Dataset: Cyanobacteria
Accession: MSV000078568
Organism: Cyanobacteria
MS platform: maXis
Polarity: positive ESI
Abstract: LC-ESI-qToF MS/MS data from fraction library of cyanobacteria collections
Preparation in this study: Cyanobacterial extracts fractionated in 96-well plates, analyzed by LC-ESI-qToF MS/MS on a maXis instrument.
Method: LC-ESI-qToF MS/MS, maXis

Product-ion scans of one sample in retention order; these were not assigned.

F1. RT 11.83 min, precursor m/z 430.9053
mz           rel_int
=========================
90.9769      4
97.0979      5
120.9772     4
149.0210     5
158.9623     20
226.9525     100
227.9604     5
228.9549     4
259.0884     5
294.9497     4
307.1176     4
308.1962     5
319.1437     5
362.9523     5
367.2084     5
413.9047     5
428.3661     5
428.7328     5
429.1760     9
429.2389     8
429.2781     4
429.3218     6

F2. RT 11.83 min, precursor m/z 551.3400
mz           rel_int
=========================
122.9490     22
129.9874     24
197.9768     23
215.0853     23
241.0115     26
243.1233     26
284.3184     45
288.1569     24
297.3403     25
303.1336     24
401.9348     27
406.2876     24
469.2959     29
481.2580     100
482.2688     72
492.5463     32
517.8284     23
522.5951     23
548.3871     28
548.4271     85
548.8770     37
549.4360     66

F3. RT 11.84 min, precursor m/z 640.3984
mz           rel_int
=========================
129.9873     95
183.0337     48
184.8936     46
226.9477     90
234.0734     55
244.9389     49
265.0421     48
265.9637     47
301.2101     100
333.9575     48
386.1607     53
413.2540     54
531.4489     51
549.3340     59
553.2967     47
554.3083     45
569.3278     88
571.3334     75
596.9795     47
636.3987     45
638.3512     74
638.4991     80

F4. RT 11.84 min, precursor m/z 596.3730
mz           rel_int
=========================
158.9628     44
226.9523     100
253.0693     18
283.3260     17
301.2205     17
317.2079     33
319.3499     17
362.9311     55
393.0588     17
430.9083     49
464.5182     27
486.1379     20
492.5876     18
525.2919     29
526.2892     25
538.5933     22
551.6000     17
552.5807     22
556.4658     18
593.3768     21
594.5652     25
594.6545     25

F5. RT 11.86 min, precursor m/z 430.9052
mz           rel_int
=========================
133.0847     4
158.9640     27
196.9534     4
226.9528     100
227.9576     5
231.2564     6
239.0814     4
265.9665     5
275.1630     5
279.1609     4
294.2121     4
294.9425     4
311.2948     3
343.2139     4
347.1703     5
360.1721     5
362.9305     7
366.1644     4
415.2462     4
429.1759     3
429.3178     19
429.4050     5

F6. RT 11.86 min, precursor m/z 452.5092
mz           rel_int
=========================
183.0608     69
186.1868     73
187.0323     78
226.9505     64
228.2699     52
248.9484     57
258.2819     66
318.9874     52
329.1584     63
381.1596     66
385.1642     94
386.1492     52
393.2090     100
394.2357     57
402.0587     63
413.2735     57
413.9697     52
419.2464     63
431.7300     60
437.2473     66
449.3569     52
450.2450     63

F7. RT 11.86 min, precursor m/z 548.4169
mz           rel_int
=========================
171.0608     36
178.0945     36
213.0326     29
226.9449     33
254.2993     37
255.2269     31
280.2959     29
320.2131     33
345.0155     30
362.9246     31
363.1810     39
381.0702     29
381.2878     33
481.2599     100
482.2648     42
484.1919     35
495.5252     33
503.2542     31
514.3158     43
516.3082     33
518.8074     33
546.4297     29

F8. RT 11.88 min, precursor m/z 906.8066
mz           rel_int
=========================
158.9636     14
226.9506     100
228.9489     8
256.9653     8
265.9593     14
283.2586     8
359.0467     8
362.9271     21
369.1861     8
430.9117     42
436.0239     8
469.9157     13
494.5524     12
498.9073     15
634.8745     36
702.8657     21
741.8653     8
770.8506     27
798.5407     10
838.8280     12
903.5683     36
904.5695     13

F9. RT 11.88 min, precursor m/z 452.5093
mz           rel_int
=========================
141.1255     47
187.0537     42
214.2510     100
215.0879     40
249.9726     37
256.2926     37
270.9846     51
277.1091     48
286.2138     44
317.1731     42
343.2132     46
349.1935     48
367.1330     45
407.3347     40
415.3671     38
449.2253     40
449.3223     48
450.2261     43
450.2889     44
450.3564     42
450.4578     42

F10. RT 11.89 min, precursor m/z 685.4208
mz           rel_int
=========================
129.9901     7
215.0850     5
226.9539     22
227.9538     6
284.9828     6
311.3038     6
312.3042     6
329.2336     6
337.1383     6
341.0229     7
345.1695     6
362.9263     5
401.9542     5
406.2148     5
415.0589     6
513.9854     6
546.1474     6
597.3191     13
618.8926     7
681.7253     5
682.4738     6
683.4324     100

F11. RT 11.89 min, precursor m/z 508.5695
mz           rel_int
=========================
112.0615     36
134.0896     35
166.0839     46
200.1077     37
226.9529     66
255.2821     69
265.2362     35
265.9688     36
286.3216     40
289.2521     50
333.1634     38
352.8289     45
365.9429     47
391.1548     44
437.2378     77
438.2446     39
441.2920     100
442.2901     43
442.9664     39
465.4016     40
466.2821     39
505.5142     85

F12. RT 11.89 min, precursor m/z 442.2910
mz           rel_int
=========================
199.1741     61
231.0926     67
238.9086     81
260.0885     75
261.1294     69
262.8658     77
266.9699     66
273.0623     63
295.1989     75
306.8911     70
331.1612     58
367.7421     70
369.1746     55
396.4119     53
397.4104     58
400.2801     56
422.3810     55
439.5143     100
440.2286     78
440.4735     61

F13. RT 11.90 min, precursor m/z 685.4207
mz           rel_int
=========================
161.0970     5
189.0893     4
218.9249     4
226.9476     21
265.9653     7
305.1455     4
362.9224     8
441.3039     4
466.8484     5
469.8931     4
515.8854     4
519.8890     6
537.9263     4
566.8949     5
642.3394     4
648.4013     4
656.4280     4
664.4534     8
665.4608     5
682.4678     5
683.4327     100
683.7222     4

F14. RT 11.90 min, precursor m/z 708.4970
mz           rel_int
=========================
226.9499     7
265.9652     6
383.1436     8
425.2971     6
439.2039     33
440.2075     7
441.2997     7
495.2626     100
496.2685     17
497.2739     8
551.3255     81
552.3304     20
553.3399     9
607.3878     16
608.3885     15
609.3956     9
663.4529     68
664.4558     26
665.4612     10
704.4551     7
705.4721     13
706.4819     7

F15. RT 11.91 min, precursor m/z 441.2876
mz           rel_int
=========================
179.1101     31
227.1337     35
275.1165     84
281.0482     46
286.3107     39
304.9786     34
308.9572     43
309.2651     36
316.1806     32
349.2112     38
353.6772     35
371.1619     35
373.1920     32
396.4171     32
407.2237     34
427.2160     32
438.1489     39
438.2405     52
438.5061     57
439.2477     100
439.3578     44
439.5041     85

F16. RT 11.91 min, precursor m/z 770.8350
mz           rel_int
=========================
108.0807     41
158.9630     16
226.9509     100
227.9573     11
265.9605     25
292.2274     10
336.9329     10
362.9277     39
363.9210     12
430.9117     32
441.7608     11
442.7726     11
498.9000     44
499.9227     11
566.8835     25
634.8729     52
635.8703     11
637.2751     11
702.8754     22
703.4512     12
767.5015     17
770.8348     13

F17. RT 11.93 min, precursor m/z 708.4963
mz           rel_int
=========================
226.9512     3
383.1361     4
439.2005     17
440.2046     10
495.2636     100
496.2658     25
497.2687     5
498.2672     2
551.3254     36
552.3295     13
553.3286     5
554.3290     2
607.3837     14
608.3865     5
609.3917     2
663.4518     62
664.4536     27
665.4597     7
705.4625     4
706.4465     2

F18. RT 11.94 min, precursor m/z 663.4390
mz           rel_int
=========================
158.9643     9
184.8816     7
226.9515     21
252.8796     10
362.9210     8
383.1402     19
384.1406     7
385.1461     9
430.9105     11
437.2527     7
439.1107     7
439.2008     53
440.2028     15
456.8311     7
493.1501     10
495.2626     100
495.3614     7
496.2676     25
551.3187     16
552.3245     8
607.3885     24
608.3914     14

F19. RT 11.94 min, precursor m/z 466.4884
mz           rel_int
=========================
129.9877     11
149.0177     9
158.9623     8
172.1703     10
175.9485     9
199.0945     8
214.2179     8
226.9567     9
242.2522     15
243.1257     8
244.9187     9
257.2992     11
259.1156     9
265.9615     46
271.1536     11
272.1541     9
278.1789     10
425.2757     9
463.2749     21
463.7719     78
464.3027     19
466.4930     100

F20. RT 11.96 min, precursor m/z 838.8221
mz           rel_int
=========================
69.9042      6
158.1154     6
158.9624     17
173.0796     100
174.0866     10
175.0872     6
175.1254     9
176.1440     12
178.1587     10
179.0754     6
226.9505     84
227.9554     10
294.9377     10
362.9279     20
363.9466     8
430.9125     13
498.9003     7
566.8911     21
568.9069     8
605.8952     8
634.8716     6
702.8635     19

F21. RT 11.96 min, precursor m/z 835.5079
mz           rel_int
=========================
116.8841     4
134.0987     4
158.9634     12
171.0629     3
172.1135     3
173.0783     100
174.0826     14
174.1246     3
176.1288     3
226.9523     36
294.9342     7
354.8877     3
362.9253     11
363.9357     3
430.9151     6
498.8953     5
566.8885     18
634.8752     4
635.9908     4
685.4321     5
702.8603     10
770.8599     3

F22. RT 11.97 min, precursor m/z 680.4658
mz           rel_int
=========================
226.9589     4
227.9627     3
251.0497     5
363.1741     4
383.1399     10
439.2037     31
440.2121     12
441.2050     6
495.2661     83
496.2660     33
497.2661     7
551.3268     37
552.3293     17
607.3911     21
608.3925     5
663.4526     100
664.4560     48
665.4525     8
677.4100     3
677.4557     4
677.5196     3
678.4764     4

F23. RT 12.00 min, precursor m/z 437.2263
mz           rel_int
=========================
160.9735     29
170.0907     26
231.0856     27
305.9530     26
371.0656     35
371.1598     45
390.8317     26
395.1755     26
434.2846     100
435.2025     37
435.2933     31
435.4667     33

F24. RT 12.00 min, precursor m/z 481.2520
mz           rel_int
=========================
113.0601     43
267.1192     34
285.1640     33
347.1284     56
441.2994     100
442.3044     36
443.3053     46
478.7928     35
479.2416     27

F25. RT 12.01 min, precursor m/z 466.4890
mz           rel_int
=========================
158.9648     31
197.9791     44
214.2216     49
226.9514     42
227.2210     33
227.9488     64
228.2361     74
242.2479     30
242.2716     37
256.2643     72
257.2586     34
265.9615     85
381.1390     41
382.3211     33
399.0940     45
419.2166     34
462.0111     43
463.2867     100
463.7765     31
463.8867     39
464.2954     58
464.7875     38

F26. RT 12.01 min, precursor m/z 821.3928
mz           rel_int
=========================
157.0819     11
158.1540     10
158.9651     12
160.1136     10
162.1278     23
163.1257     17
164.1413     11
226.9512     42
242.9179     12
270.9777     10
298.9685     10
336.9224     12
350.9470     11
352.2680     14
362.9235     19
472.9968     10
498.8919     11
621.4146     13
685.4344     100
686.4423     36
687.4397     13
817.5078     20

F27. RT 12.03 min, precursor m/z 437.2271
mz           rel_int
=========================
127.8808     54
129.9847     42
151.0293     45
232.9746     48
243.9457     60
277.2148     51
304.9753     55
315.1592     58
320.8573     100
321.8650     51
357.1444     55
363.2103     63
369.1475     51
370.1806     66
371.1641     29
375.2696     34
396.9023     42
403.2516     59
434.2940     89
435.2120     49
435.2674     55

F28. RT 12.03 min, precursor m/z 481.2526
mz           rel_int
=========================
184.8796     51
209.0681     52
217.1122     56
226.9509     56
228.2241     52
243.1196     51
243.9368     53
256.2637     51
267.9721     49
270.3163     49
271.6989     51
284.2976     49
313.1626     77
391.7017     52
422.1475     73
441.2942     100
442.2981     58
462.5075     79
479.1717     51
479.2336     82
479.3048     55
479.4026     52

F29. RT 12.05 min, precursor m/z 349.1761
mz           rel_int
=========================
203.1058     47
210.1257     50
282.9505     37
308.2133     39
347.1289     25
347.1709     100
347.2525     35

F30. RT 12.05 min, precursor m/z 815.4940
mz           rel_int
=========================
129.9861     6
134.0967     6
135.1039     6
149.1083     5
150.1284     100
151.1285     14
157.0936     5
216.9101     5
226.9512     14
228.2337     6
272.1685     6
293.0010     5
362.9313     9
430.9234     7
485.2976     12
485.8145     7
574.3527     6
678.8133     7
685.4246     8
701.3929     5
749.4628     6
813.4657     9

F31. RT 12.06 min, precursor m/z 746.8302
mz           rel_int
=========================
105.0822     68
156.0005     49
158.9592     86
226.9513     80
270.9846     50
278.1371     50
362.9490     51
408.9349     50
430.9244     83
455.3157     53
472.9368     63
495.2603     87
496.2660     81
500.0846     57
576.9072     63
663.4547     70
681.5486     51
683.4332     100
686.4366     59
728.9503     57
743.4723     61
744.8254     84

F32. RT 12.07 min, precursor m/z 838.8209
mz           rel_int
=========================
158.9628     17
173.0798     33
174.0908     8
226.9519     100
252.8888     8
265.9590     15
292.9604     8
358.8510     7
362.9264     20
401.9362     8
430.9159     45
498.9022     33
566.8900     57
605.9092     9
635.8719     10
702.8646     78
703.8756     10
770.8585     10
771.4833     16
772.4996     12
804.9432     7
838.8192     7

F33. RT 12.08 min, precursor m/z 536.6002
mz           rel_int
=========================
129.9893     46
221.9755     27
261.0750     30
265.9615     100
270.3203     31
282.2794     51
284.3006     50
284.3351     28
287.1340     36
298.1747     36
298.3225     28
336.9232     29
401.9424     48
458.9501     43
492.5480     68
494.5291     86
495.5376     64
533.5825     28
534.3522     33
534.4559     35
534.5564     64
534.5939     41

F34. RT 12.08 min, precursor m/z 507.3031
mz           rel_int
=========================
129.9917     25
132.9881     27
133.0937     24
155.0699     23
183.2114     23
226.2805     23
270.3187     33
272.2903     28
300.9748     24
304.9867     24
371.1642     26
373.1605     23
375.2068     25
430.9071     33
437.2319     100
441.2950     31
459.2144     28
466.5190     26
472.4180     26
504.2818     28
504.5120     70
505.5287     24

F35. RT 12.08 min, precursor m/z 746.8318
mz           rel_int
=========================
158.9664     80
189.0845     31
226.9494     100
270.9793     30
284.9496     32
298.3156     40
303.9831     34
336.9251     32
338.9463     29
417.7356     30
419.2379     33
456.3572     39
475.9483     43
481.2705     30
507.2761     30
606.9059     32
610.9100     32
683.4473     34
703.2766     33
743.6102     38
744.7561     30
744.8324     89

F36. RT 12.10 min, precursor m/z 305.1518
mz           rel_int
=========================
253.1759     5
303.1017     13
303.1334     5
303.1636     4
303.1913     5
305.1563     100

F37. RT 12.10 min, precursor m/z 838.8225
mz           rel_int
=========================
116.8647     10
173.0807     17
174.0927     13
176.1443     10
184.8928     11
197.9752     12
226.9518     100
227.9515     12
270.9806     11
293.1433     11
362.9265     28
430.9160     37
469.9198     11
498.8983     18
498.9623     11
566.8858     34
634.8759     21
702.8655     31
704.8371     12
762.4730     11
771.4754     15
771.8494     14

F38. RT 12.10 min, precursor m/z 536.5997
mz           rel_int
=========================
122.0960     27
162.9488     27
213.1129     26
226.9474     48
253.2836     29
254.2925     27
265.9604     61
268.7607     28
274.8338     29
298.3111     27
319.0677     26
334.3806     30
475.3667     31
490.8116     29
492.5502     44
494.5286     100
495.5329     35
518.9773     29
533.4433     27
534.2170     32
534.5714     48
534.8565     30

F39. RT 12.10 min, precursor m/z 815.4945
mz           rel_int
=========================
112.0527     48
137.1229     45
150.1264     74
151.1278     43
158.9653     100
215.0756     40
226.9542     87
243.9360     46
362.9229     67
363.9232     41
385.2329     44
406.9441     41
419.9946     44
469.9150     42
524.8424     71
540.8960     45
566.8828     43
653.0466     48
656.1475     45
760.4739     40
813.5135     45
813.9203     48

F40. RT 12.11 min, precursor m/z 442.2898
mz           rel_int
=========================
130.0616     66
158.9621     53
162.8574     70
196.8715     59
200.1043     66
218.1100     53
226.9478     53
246.0667     55
267.9684     57
271.1542     70
275.1044     64
286.3208     58
311.2878     59
315.1552     97
319.1282     61
397.2349     62
399.2246     58
400.3826     54
407.2091     61
439.2327     100
439.3326     72
440.2128     65

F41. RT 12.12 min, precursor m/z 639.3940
mz           rel_int
=========================
90.9762      69
111.0392     69
121.0970     64
129.9840     65
163.1517     61
199.0914     73
226.2519     74
226.9519     100
229.0987     69
243.1183     57
275.0110     61
311.3021     58
320.8607     64
336.9426     70
362.9328     69
363.9218     55
431.9250     57
437.2229     55
569.3090     97
635.4884     73
636.5093     92
637.3506     64

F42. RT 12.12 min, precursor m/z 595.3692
mz           rel_int
=========================
122.0978     28
125.1313     28
156.1362     26
200.2359     24
216.9293     25
226.9512     100
252.8702     29
281.1772     25
307.1675     27
326.1441     28
358.2454     24
362.9183     32
364.1686     30
459.9193     29
483.5487     26
525.2828     64
535.5933     26
538.5846     49
592.2917     27
593.2687     35
593.3958     26
593.5711     24

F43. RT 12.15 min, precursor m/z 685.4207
mz           rel_int
=========================
136.1110     5
158.9721     11
192.1309     5
226.9541     7
265.9670     5
269.1001     5
287.1634     7
294.9347     5
304.9648     6
379.9059     6
388.8350     6
429.0980     5
441.2872     7
494.5754     5
600.3859     7
619.7182     5
629.3120     5
681.3994     5
681.6560     6
683.4329     100
683.5378     7
683.6006     5

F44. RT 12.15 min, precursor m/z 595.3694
mz           rel_int
=========================
165.1486     34
173.0792     38
187.0342     27
190.9741     29
226.9522     92
254.2869     46
265.9718     29
282.3093     38
324.9080     37
352.8954     28
430.9262     36
458.9650     29
477.2692     32
492.5384     35
494.5710     29
511.1725     34
525.2858     100
526.2856     28
530.3193     29
593.2894     37
593.3494     34
593.5042     28

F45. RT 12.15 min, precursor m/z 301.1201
mz           rel_int
=========================
184.8912     98
185.8819     93
228.1426     80
232.9775     63
243.1130     96
254.8857     89
282.2907     91
284.1797     78
299.1436     100
299.1760     83

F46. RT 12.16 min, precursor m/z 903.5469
mz           rel_int
=========================
129.9868     7
158.9642     7
159.9674     6
226.9500     100
235.0967     7
242.9251     6
247.1106     7
311.2878     8
320.8763     6
352.8954     10
362.9270     11
385.2290     7
430.9110     6
498.9011     13
505.2413     6
566.8889     11
625.5184     7
626.2552     7
634.8747     18
643.3335     8
702.8694     14
703.3321     7

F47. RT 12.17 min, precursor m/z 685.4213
mz           rel_int
=========================
137.1050     7
150.1312     13
158.9665     6
226.9534     14
256.9693     7
341.0203     10
362.9387     7
376.1950     6
430.9266     6
533.2130     7
545.2982     7
602.3560     10
617.4176     9
617.9937     6
619.5531     6
660.9110     6
668.4895     6
678.6908     6
681.4363     6
682.4355     10
682.7029     6
683.4342     100

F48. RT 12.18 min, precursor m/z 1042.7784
mz           rel_int
=========================
158.9676     12
187.0597     9
226.9520     100
252.9684     10
253.1299     10
294.9399     12
339.1558     10
339.2805     9
356.2288     11
362.9245     34
366.9573     10
407.9587     10
430.9182     16
431.9165     10
566.9040     12
606.9218     10
634.8776     12
643.1502     10
770.8593     26
906.8077     27
960.3386     10
1042.7932    18

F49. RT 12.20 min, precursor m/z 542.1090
mz           rel_int
=========================
108.0816     62
133.9843     54
155.8596     58
162.0545     44
226.9494     47
236.9941     44
249.8354     50
250.9849     43
254.2877     45
270.9796     100
301.0644     49
336.9257     85
458.9457     65
459.9500     43
507.7936     43
538.5947     61
538.6302     87
539.5588     57
539.5950     60
539.8707     50
540.3499     45
540.4535     75

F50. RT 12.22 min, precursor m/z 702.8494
mz           rel_int
=========================
90.9779      8
122.0943     9
129.9877     9
158.9638     44
161.0926     10
165.1519     10
175.9497     8
226.9519     100
227.9903     9
228.9559     9
265.9641     21
299.2033     9
362.9256     35
430.9150     98
431.9171     9
481.2490     9
498.9029     46
537.9286     9
566.8953     20
634.8845     16
698.9926     8
699.4926     9

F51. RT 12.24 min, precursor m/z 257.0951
mz           rel_int
=========================
120.9839     6
185.9633     6
189.0865     9
190.9025     8
213.1361     6
225.1375     7
257.0981     100

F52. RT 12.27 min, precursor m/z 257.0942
mz           rel_int
=========================
113.0622     87
189.0940     55
190.0842     79
190.9743     100
196.0683     94
240.0047     89
255.1879     98

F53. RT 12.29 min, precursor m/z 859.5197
mz           rel_int
=========================
144.9960     19
158.9681     22
205.0449     18
216.9219     18
218.9200     19
226.9518     100
243.9367     18
265.9661     18
265.9897     20
299.0102     19
362.9330     20
404.9297     20
430.9073     23
442.3217     22
467.5525     22
498.8968     19
503.2496     18
516.5244     18
692.8313     18
725.1160     18
770.8457     21
857.6041     20

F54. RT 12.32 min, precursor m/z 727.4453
mz           rel_int
=========================
150.1257     15
158.9624     23
226.9501     17
252.8946     18
265.9560     17
298.2841     14
441.3171     14
482.8163     14
508.5443     15
515.2263     16
554.0212     14
592.8054     23
657.3698     15
660.1871     13
667.6586     14
685.4328     100
686.4370     51
687.4388     32
690.6653     13
719.8755     14
724.5340     17
725.6076     14

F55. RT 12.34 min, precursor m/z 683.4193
mz           rel_int
=========================
158.9622     29
202.9412     35
272.2438     30
305.1564     43
362.9313     30
363.9200     30
432.9329     29
435.2259     31
450.4996     32
496.2639     50
525.3130     33
546.8307     46
576.5816     29
590.6589     31
591.0363     29
613.3405     100
614.3458     40
629.5226     31
640.5964     30
663.4659     31
680.7024     71
681.3334     38

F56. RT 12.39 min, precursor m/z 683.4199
mz           rel_int
=========================
128.1468     51
197.9797     47
226.9528     76
245.1134     51
249.8031     76
255.9777     52
274.0996     48
379.9171     64
406.7732     58
467.1901     55
477.2276     63
495.3036     50
498.9244     50
522.6068     55
566.8943     100
585.2941     48
613.3375     84
614.3497     72
672.9366     49
679.5923     58
681.3761     76
681.5475     73

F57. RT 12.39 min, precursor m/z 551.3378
mz           rel_int
=========================
158.9624     41
200.9491     29
232.0954     32
243.1264     31
265.9632     28
270.2367     55
289.1916     28
290.1367     28
326.3048     32
327.2078     28
413.0023     34
465.2477     29
481.2659     100
482.2658     51
492.5470     40
493.5495     72
503.2969     33
509.5515     28
548.3408     52
548.5708     41
549.3457     47
549.4669     38

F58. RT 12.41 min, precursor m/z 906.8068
mz           rel_int
=========================
158.9643     21
226.9515     100
265.9650     15
283.2554     13
294.9393     9
336.9426     12
362.9260     34
364.9311     9
430.9138     11
493.1970     11
494.5636     10
498.8921     12
498.9200     17
566.8901     30
634.8687     29
634.9481     9
702.8606     20
703.8357     9
770.8488     17
829.3253     9
903.5676     27
904.5807     12

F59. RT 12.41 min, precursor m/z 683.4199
mz           rel_int
=========================
130.0189     50
150.1284     94
158.9625     50
197.9767     50
215.1026     54
226.9519     100
265.9620     63
284.2678     52
287.1474     47
361.2185     48
362.9267     52
402.8646     47
465.2344     55
466.5510     83
527.2085     50
613.3456     57
614.3333     72
663.4547     52
680.4255     61
680.6978     60
681.4049     100
681.7148     99

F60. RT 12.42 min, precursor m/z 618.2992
mz           rel_int
=========================
191.1420     12
226.9492     21
299.0289     10
301.0255     11
315.0569     85
316.0628     9
317.0534     37
333.0678     100
334.0703     11
335.0660     44
336.0742     14
521.2249     89
522.2247     24
523.2257     51
524.2266     18
562.2530     16
563.2546     10
577.2889     68
578.2860     24
578.3298     9
579.2839     30
580.2842     22
